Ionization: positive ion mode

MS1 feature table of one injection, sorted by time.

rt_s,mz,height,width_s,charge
1055,365.887,1.5e1,8,-
1056,100.113,5.3e1,3,-
1056,576.538,5.0e1,6,-
1056,823.547,3.4e1,6,-
1056,722.419,2.1e1,4,-
1056,197.976,2.1e1,10,-
1056,525.525,2.0e1,5,-
1056,559.376,1.9e1,8,-
1056,105.956,4.1e1,5,-
1056,690.685,3.9e1,4,-
1056,597.615,2.3e1,3,-
1056,573.516,2.0e1,3,-
1056,492.454,1.8e1,6,-
1056,102.094,1.7e1,6,-
1057,413.267,4.8e1,4,1
1057,102.128,4.3e1,19,-
1057,649.651,3.5e1,7,-
1057,546.504,3.4e1,6,-
1057,567.572,3.1e1,7,-
1057,598.822,2.6e1,5,-
1057,598.616,2.5e1,4,-
1057,539.520,2.4e1,5,-
1057,558.505,2.4e1,3,-
1057,145.987,2.0e1,3,-
1057,508.937,2.0e1,6,-
1057,447.903,1.9e1,4,-
1057,780.885,1.6e1,4,-
1057,540.552,3.5e1,7,-
1057,773.825,3.3e1,4,-
1057,326.877,2.8e1,15,-
1057,834.729,2.0e1,4,-
1057,527.532,1.8e1,4,-
1057,393.300,1.3e1,7,-
1058,666.816,5.1e1,13,-
1058,670.612,2.6e1,3,-
1058,1081.773,2.2e1,3,-
1058,803.778,2.0e1,4,-
1058,644.904,1.7e1,6,-
1058,583.592,3.3e1,6,-
1058,1278.698,2.9e1,8,-
1058,705.830,2.3e1,5,-
1058,742.702,1.8e1,3,-
1059,938.765,5.4e1,6,-
1059,678.673,4.7e1,11,-
1059,1314.740,3.3e1,8,-
1059,702.688,3.2e1,4,-
1059,542.562,2.9e1,7,-
1059,781.193,2.8e1,3,-
1059,553.545,2.8e1,6,-
1059,703.861,2.6e1,6,-
1059,629.576,2.2e1,6,-
1059,547.488,2.1e1,5,-
1059,766.721,1.7e1,6,-
1059,399.313,1.6e1,4,-
1059,666.808,4.6e1,3,-
1059,642.603,3.6e1,4,-
1059,1222.744,3.5e1,6,-
1059,536.510,3.3e1,3,-
1059,909.791,3.1e1,5,-
1059,510.488,2.7e1,5,-
1059,561.503,2.4e1,6,-
1059,635.862,2.0e1,5,-
1059,1181.749,1.8e1,4,-
1060,877.837,5.0e1,5,-
1060,1006.750,4.5e1,11,-
1060,1210.706,3.6e1,6,-
1060,651.656,3.3e1,10,-
1060,1382.749,3.2e1,7,-
1060,654.608,2.9e1,3,-
1060,558.496,2.5e1,6,-
1060,1038.692,2.3e1,7,-
1060,1353.758,2.2e1,4,-
1060,1453.674,1.8e1,9,-
1060,600.542,3.3e1,5,-
1060,1045.763,2.4e1,5,-
1060,939.773,2.0e1,5,-
1060,808.813,1.7e1,5,-
1060,1120.797,1.6e1,4,-
1060,705.841,1.4e1,5,-
1061,1013.819,4.5e1,8,-
1061,1074.746,3.9e1,6,-
1061,1081.811,3.5e1,4,-
1061,841.804,2.6e1,5,-
1061,1489.704,2.3e1,3,-
1061,975.796,2.2e1,5,-
1061,786.812,2.0e1,4,-
1061,1317.731,2.0e1,5,-
1061,1550.663,1.9e1,6,-
1061,660.627,5.2e1,2,-
1061,550.529,5.0e1,13,-
1061,1221.729,4.1e1,7,-
1061,567.562,3.6e1,4,-
1061,708.726,2.6e1,5,-
1061,1008.783,1.8e1,6,-
1062,642.582,4.2e1,7,-
1062,602.567,4.1e1,8,-
1062,1246.760,3.7e1,10,-
1062,534.495,3.5e1,9,-
1062,977.778,3.0e1,4,-
1062,242.931,2.9e1,4,-
